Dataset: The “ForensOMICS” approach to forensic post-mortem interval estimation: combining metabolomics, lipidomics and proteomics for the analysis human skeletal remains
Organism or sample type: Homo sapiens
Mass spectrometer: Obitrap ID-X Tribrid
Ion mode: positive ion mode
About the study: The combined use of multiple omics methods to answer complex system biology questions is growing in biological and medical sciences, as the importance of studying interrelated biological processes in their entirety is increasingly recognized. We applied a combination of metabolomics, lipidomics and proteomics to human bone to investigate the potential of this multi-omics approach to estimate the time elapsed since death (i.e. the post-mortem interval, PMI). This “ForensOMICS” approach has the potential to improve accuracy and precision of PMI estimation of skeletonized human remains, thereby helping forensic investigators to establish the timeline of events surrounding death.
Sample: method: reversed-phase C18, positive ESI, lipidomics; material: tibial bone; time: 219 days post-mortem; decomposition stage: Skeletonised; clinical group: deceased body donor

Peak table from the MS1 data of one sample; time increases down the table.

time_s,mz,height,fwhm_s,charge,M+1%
388,613.097,2.5e5,8,-,-
388,710.570,2.5e5,5,-,-
388,966.696,1.9e5,2,-,-
388,642.114,1.9e5,14,3,107
389,514.377,1.9e5,9,-,-
390,1192.804,4.3e5,5,1,85
390,564.074,2.1e5,31,-,-
390,531.389,2.0e5,18,-,-
391,848.721,7.3e5,7,1,55
391,676.493,4.2e5,7,1,37
391,1104.832,2.6e5,3,-,-
391,931.637,2.6e5,8,-,-
391,693.556,2.4e5,6,-,-
391,720.556,2.2e5,6,-,-
391,612.470,2.1e5,22,-,-
393,623.388,7.7e5,6,1,55
393,795.677,7.0e5,7,1,24
393,749.617,4.6e5,6,1,42
394,766.644,5.4e5,6,1,45
394,702.504,4.6e5,8,-,-
394,524.418,3.2e5,19,-,-
394,696.477,2.0e5,6,-,-
394,729.593,7.6e5,6,1,39
394,523.416,3.6e5,5,-,-
395,548.730,9.2e5,66,-,-
395,1199.775,9.2e5,4,-,-
395,679.450,3.7e5,6,-,-
395,805.574,2.5e5,12,-,-
395,608.100,2.1e5,6,-,-
396,860.668,9.2e5,46,-,-
396,905.698,5.7e5,8,1,29
396,636.782,4.6e5,13,-,-
396,965.720,3.3e5,7,-,-
396,528.440,3.1e5,15,-,-
396,728.268,2.9e5,4,1,66
396,568.479,2.5e5,6,-,-
396,789.615,2.4e5,43,-,-
396,804.569,2.3e5,8,-,-
396,910.648,2.1e5,6,-,-
396,1082.807,2.1e5,12,-,-
396,745.589,2.0e5,8,-,-
396,733.587,2.0e5,5,-,-
396,881.119,1.9e5,14,-,-
396,700.236,5.7e5,5,-,-
396,701.237,5.2e5,4,1,51
396,656.457,2.4e5,28,-,-
398,601.605,4.1e5,6,-,-
398,946.656,2.3e5,7,-,-
398,663.486,2.3e5,5,-,-
398,565.540,1.9e5,11,-,-
399,818.675,2.0e5,6,-,-
399,575.415,2.5e5,6,-,-
399,656.789,2.3e5,5,-,-
400,566.479,9.8e5,4,1,36
400,846.706,4.5e5,4,1,44
400,558.474,2.5e5,5,-,-
400,543.401,2.1e5,6,-,-
401,385.348,4.2e5,6,1,27
401,538.448,2.1e5,4,-,-
402,594.511,2.0e5,5,-,-
403,523.416,3.2e5,5,-,-
403,631.616,2.9e5,6,-,-
403,664.530,1.9e5,5,-,-
404,554.464,5.8e5,5,-,-
404,681.580,4.4e5,4,1,49
404,568.442,3.8e5,6,-,-
404,575.414,3.7e5,6,-,-
404,569.071,3.0e5,18,-,-
404,460.393,2.9e5,5,-,-
404,534.723,2.2e5,8,-,-
404,678.498,2.1e5,4,-,-
405,660.988,5.3e5,27,-,-
405,536.405,3.0e5,7,-,-
405,749.541,2.0e5,17,-,-
405,665.584,1.9e5,4,-,-
405,651.988,1.9e5,23,-,-
405,461.366,1.9e5,32,-,-
406,524.376,4.9e5,7,-,-
406,384.297,2.2e5,27,-,-
406,463.345,2.1e5,5,-,-
406,537.537,4.2e5,5,-,-
406,532.472,4.0e5,5,1,43
406,966.698,1.9e5,5,-,-
407,492.480,9.6e5,5,1,38
407,610.579,8.1e5,5,1,51
407,510.438,8.1e5,6,1,35
407,736.611,7.7e5,5,1,37
407,858.604,5.9e5,5,-,-
407,784.587,5.0e5,8,1,56
407,583.412,3.8e5,19,-,-
407,607.766,3.7e5,6,-,-
407,1184.848,3.5e5,5,-,-
407,887.611,3.3e5,5,1,47
407,598.491,3.2e5,6,1,47
407,837.092,2.9e5,9,-,-
407,673.531,2.5e5,6,-,-
407,662.549,2.5e5,5,-,-
407,757.038,2.5e5,4,-,-
407,674.504,2.5e5,7,-,-
407,924.644,2.4e5,16,-,-
407,722.594,2.3e5,8,-,-
407,485.357,2.1e5,14,-,-
407,780.587,2.0e5,4,-,-
407,577.746,8.3e5,19,-,-
407,364.344,5.5e5,72,-,-
407,658.477,4.4e5,6,-,-
407,866.100,4.4e5,11,2,64
407,945.654,4.2e5,5,2,105
407,438.344,3.7e5,72,-,-
407,480.391,3.5e5,7,-,-
407,651.792,2.7e5,12,-,-
407,730.535,2.5e5,8,-,-
407,534.489,2.5e5,6,-,-
407,409.373,2.4e5,6,-,-
407,379.363,2.3e5,6,-,-
407,508.458,2.2e5,14,-,-
407,378.332,2.1e5,23,-,-
407,512.505,2.0e5,6,-,-
407,718.027,2.0e5,3,-,-
407,739.539,1.9e5,25,-,-
407,552.502,1.9e5,5,-,-
408,556.531,6.7e5,6,-,-
409,700.573,5.1e5,5,-,-
409,578.513,2.7e5,6,-,-
409,722.557,1.9e5,6,-,-
411,586.441,7.7e5,5,1,40
411,572.526,3.5e5,5,1,58
411,642.484,2.7e5,12,-,-
411,642.114,2.4e5,4,-,-
411,711.598,2.2e5,6,-,-
411,643.490,2.0e5,12,-,-
411,738.506,1.9e5,5,-,-
411,592.421,9.1e5,17,-,-
411,612.429,4.7e5,7,-,-
411,616.962,4.1e5,5,-,-
411,575.459,3.9e5,5,1,53
411,678.509,3.3e5,5,-,-
411,759.575,3.2e5,5,-,-
411,557.535,3.0e5,6,-,-
411,656.790,3.0e5,3,-,-
411,909.624,2.8e5,5,-,-
411,783.565,2.6e5,3,-,-
411,378.322,2.4e5,12,-,-
411,539.505,2.3e5,3,1,55
412,584.563,2.2e5,5,-,-
413,915.603,2.8e5,6,1,48
413,536.505,7.6e5,6,1,35
413,539.051,5.0e5,9,-,-
413,518.495,4.9e5,5,1,38
413,729.554,2.1e5,4,-,-
413,525.045,2.1e5,17,-,-
414,407.338,2.6e5,10,-,-
414,563.552,2.3e5,12,1,43
414,558.487,4.2e5,5,1,32
414,641.779,2.3e5,11,-,-
414,608.100,2.0e5,10,-,-
417,648.499,3.5e5,5,-,-
417,589.605,3.3e5,6,-,-
417,665.799,2.6e5,10,-,-
417,448.841,2.1e5,11,-,-
417,728.657,8.3e5,7,1,45
417,591.490,6.2e5,5,-,-
418,506.395,3.1e5,6,-,-
418,674.000,1.9e5,24,-,-
419,651.569,6.6e5,5,1,48
419,430.378,6.4e5,5,1,19
419,556.531,5.1e5,6,1,38
419,448.339,3.2e5,6,-,-
419,592.493,2.1e5,5,-,-
419,469.864,2.0e5,9,-,-
419,514.463,2.1e5,5,-,-
419,848.633,1.9e5,11,-,-
421,677.584,2.2e5,5,-,-
421,578.749,2.1e5,29,-,-
421,678.509,4.4e5,5,1,65
422,727.528,2.3e5,6,-,-
422,701.563,1.9e5,6,-,-
422,563.432,1.9e5,5,-,-
422,967.665,1.8e5,11,-,-
422,849.600,1.8e5,14,-,-
422,395.358,3.2e5,7,-,-
423,594.447,1.0e6,130,-,-
423,483.378,8.0e5,62,-,-
423,505.893,7.5e5,58,-,-
423,695.595,6.1e5,9,-,-
423,554.464,5.2e5,9,-,-
423,622.442,4.6e5,3,-,-
423,734.568,2.2e5,5,-,-
423,1170.858,2.0e5,5,-,-
423,931.638,1.9e5,11,-,-
423,382.332,2.9e5,5,-,-
425,491.878,4.5e5,27,-,-
425,566.552,4.0e5,6,-,-
425,881.118,2.1e5,11,-,-
426,779.653,4.1e5,6,1,57
426,696.598,3.2e5,8,-,-
426,692.515,2.8e5,7,-,-
426,567.555,2.8e5,5,-,-
426,583.746,2.6e5,5,-,-
426,968.670,2.5e5,5,-,-
426,824.710,2.2e5,3,-,-
426,1082.806,2.1e5,31,-,-
426,528.479,2.0e5,4,-,-
426,544.511,2.0e5,8,-,-
426,650.514,2.6e5,7,-,-
427,444.334,2.0e5,48,-,-
427,568.531,5.5e5,6,-,-
427,562.521,3.7e5,6,1,36
427,540.552,3.2e5,5,-,-
427,433.478,2.4e5,3,-,-
427,463.344,2.2e5,4,-,-
427,823.077,2.0e5,6,-,-
428,548.505,5.4e5,5,1,37
428,566.516,4.6e5,5,1,42
428,588.499,3.8e5,5,-,-
428,469.499,3.8e5,5,-,-
428,676.565,3.6e5,6,1,53
428,682.579,2.9e5,6,-,-
428,546.488,2.6e5,5,-,-
428,780.577,2.5e5,4,-,-
428,835.622,2.5e5,9,-,-
428,772.660,2.2e5,5,-,-
428,506.495,2.2e5,4,-,-
428,550.521,2.1e5,6,-,-
428,503.532,2.1e5,6,-,-
428,590.514,2.0e5,5,-,-
429,621.544,9.0e5,4,1,47
429,705.526,7.8e5,5,-,-
429,806.591,6.6e5,4,1,50
429,706.529,6.1e5,5,1,34
429,512.505,5.6e5,5,1,37
429,1081.804,5.4e5,13,-,-
429,644.620,4.8e5,6,1,54
429,589.568,3.6e5,6,-,-
429,673.496,3.6e5,12,-,-
429,572.465,2.9e5,14,-,-
429,779.051,2.8e5,9,-,-
429,610.578,2.4e5,5,-,-
429,619.510,2.1e5,5,-,-
429,454.349,2.0e5,3,-,-
429,443.338,2.0e5,14,-,-
429,948.721,8.6e5,30,-,-
429,788.590,8.1e5,4,1,49
429,818.281,7.2e5,5,1,72
429,964.716,5.8e5,13,1,49
429,1008.743,5.3e5,13,1,67
429,684.564,5.2e5,24,1,37
429,888.113,4.5e5,9,-,-
429,744.588,4.5e5,16,1,52
429,1184.848,3.5e5,13,-,-
429,923.640,3.4e5,12,-,-
429,847.312,3.0e5,5,1,76
429,1053.773,2.8e5,9,-,-
429,833.641,2.4e5,9,-,-
429,534.487,2.3e5,2,-,-
429,1038.779,2.2e5,6,-,-
429,569.535,2.1e5,5,-,-
429,702.591,1.9e5,3,-,-
430,1168.853,8.3e5,17,-,-
430,369.353,5.3e5,5,-,-
430,846.312,3.1e5,6,-,-
430,1141.825,2.8e5,14,-,-
430,614.550,2.5e5,7,-,-
430,635.524,2.5e5,3,-,-
430,936.664,2.3e5,5,-,-
430,931.637,1.9e5,10,-,-
430,689.561,4.3e5,6,1,41
430,627.104,3.2e5,9,-,-
430,612.506,2.7e5,12,-,-
430,786.662,2.3e5,9,-,-
430,564.073,2.1e5,9,-,-
430,853.581,2.1e5,3,-,-
431,663.479,9.1e5,4,1,41
431,726.551,7.9e5,3,-,-
431,703.472,7.5e5,5,1,45
431,590.477,6.0e5,4,1,60
431,870.608,4.2e5,5,1,64
431,666.133,3.6e5,10,-,-
431,698.516,2.5e5,3,-,-
431,528.479,2.3e5,10,-,-
431,805.574,2.3e5,13,-,-
431,994.754,2.2e5,25,-,-
431,578.514,2.0e5,6,-,-
431,772.587,1.0e6,7,1,52
431,556.531,8.2e5,7,1,39
431,727.551,6.6e5,5,1,24
431,972.788,3.8e5,5,1,65
431,1126.833,2.0e5,10,-,-
432,531.388,3.0e5,12,-,-
432,542.427,2.1e5,23,-,-
433,585.433,6.9e5,5,1,46
433,569.455,2.5e5,6,-,-
433,762.626,1.9e5,3,-,-
434,687.546,2.9e5,9,-,-
434,656.584,2.0e5,3,-,-
435,832.638,5.7e5,30,-,-
435,880.617,5.4e5,10,-,-
435,519.379,5.3e5,3,-,-
435,616.491,3.6e5,10,-,-
435,643.531,3.6e5,6,1,53
435,627.438,3.2e5,4,-,-
435,924.645,3.2e5,10,-,-
435,783.564,2.5e5,6,2,68
435,664.606,2.2e5,7,-,-
435,950.728,2.2e5,18,-,-
435,731.541,2.0e5,11,-,-
435,881.119,2.0e5,5,-,-
435,1055.677,1.9e5,5,-,-
435,427.380,1.8e5,21,-,-
435,642.114,2.3e5,12,-,-
436,637.117,2.9e5,11,-,-
437,506.495,9.8e5,6,1,32
437,680.808,2.0e5,7,-,-
437,583.746,1.9e5,10,-,-
437,463.345,1.9e5,3,-,-
438,863.253,6.8e5,7,1,70
438,570.547,6.1e5,5,-,-
438,546.488,4.8e5,5,-,-
438,627.104,2.9e5,18,-,-
438,834.706,2.8e5,7,1,75
438,714.601,2.2e5,7,-,-
439,651.792,2.4e5,26,-,-
439,536.506,8.6e5,6,1,43
439,870.609,7.7e5,5,1,51
439,554.516,6.8e5,5,1,36
439,862.252,5.8e5,10,-,-
439,853.582,3.9e5,5,-,-
439,576.498,3.8e5,5,-,-
439,627.481,2.8e5,6,-,-
439,600.522,2.7e5,4,-,-
439,875.564,2.6e5,5,-,-
439,571.551,2.3e5,7,-,-
439,592.530,2.1e5,5,-,-
439,808.690,2.1e5,8,-,-
439,778.585,2.1e5,14,-,-
440,593.552,2.2e5,6,-,-
441,750.626,9.4e5,7,-,-
441,626.477,7.6e5,5,-,-
441,756.600,6.5e5,5,1,66
441,692.525,5.6e5,9,-,-
441,924.661,5.3e5,6,1,46
441,514.378,3.0e5,12,-,-
441,512.505,2.8e5,5,1,53
441,655.536,2.2e5,5,-,-
441,854.586,1.9e5,5,-,-
442,604.495,5.8e5,5,1,40
442,735.575,4.3e5,5,-,-
442,654.532,2.8e5,7,-,-
442,677.562,2.0e5,7,-,-
443,564.479,3.0e5,6,-,-
443,798.603,2.2e5,8,-,-
443,794.595,2.1e5,5,-,-
443,525.045,2.0e5,23,-,-
444,1080.800,9.9e5,24,-,-
444,800.061,9.6e5,5,-,-
444,734.571,7.8e5,6,-,-
444,901.627,7.7e5,5,-,-
444,522.599,7.3e5,5,-,-
444,778.550,6.2e5,13,-,-
444,1052.769,6.1e5,9,-,-
444,749.040,5.8e5,30,-,-
444,876.663,5.7e5,30,-,-
444,751.630,5.4e5,7,1,33
444,612.521,5.3e5,6,-,-
444,689.526,5.1e5,40,1,21
444,651.458,5.1e5,4,-,-
444,716.554,4.9e5,17,-,-
444,791.595,4.5e5,29,-,-
444,822.575,4.5e5,6,-,-
444,523.602,4.2e5,5,-,-
444,864.628,3.8e5,7,-,-
444,700.559,3.5e5,24,-,-
444,735.025,3.2e5,3,-,-
444,881.119,3.1e5,5,-,-
444,759.637,3.0e5,4,-,-
444,734.492,2.7e5,5,1,68
444,492.457,2.6e5,13,-,-
444,815.666,2.6e5,5,-,-
444,514.425,2.5e5,5,-,-
444,804.693,2.4e5,4,-,-
444,781.619,2.1e5,5,-,-
444,674.000,2.1e5,7,-,-
444,586.453,2.0e5,19,-,-
444,749.542,2.0e5,23,-,-
444,646.502,2.0e5,58,-,-
444,453.364,2.0e5,25,-,-
444,849.600,1.9e5,9,-,-
444,492.867,1.8e5,31,-,-
444,538.521,6.4e5,5,1,47
444,464.375,6.0e5,57,-,-
444,843.585,6.0e5,7,-,-
444,518.495,6.0e5,5,1,29
444,1096.795,5.4e5,9,1,73
444,469.364,4.5e5,5,1,34
444,576.413,4.0e5,4,-,-
444,575.415,3.5e5,9,-,-
444,550.922,2.4e5,6,-,-
444,1185.851,2.4e5,9,-,-
444,539.720,2.2e5,5,-,-
444,656.457,2.1e5,9,3,71
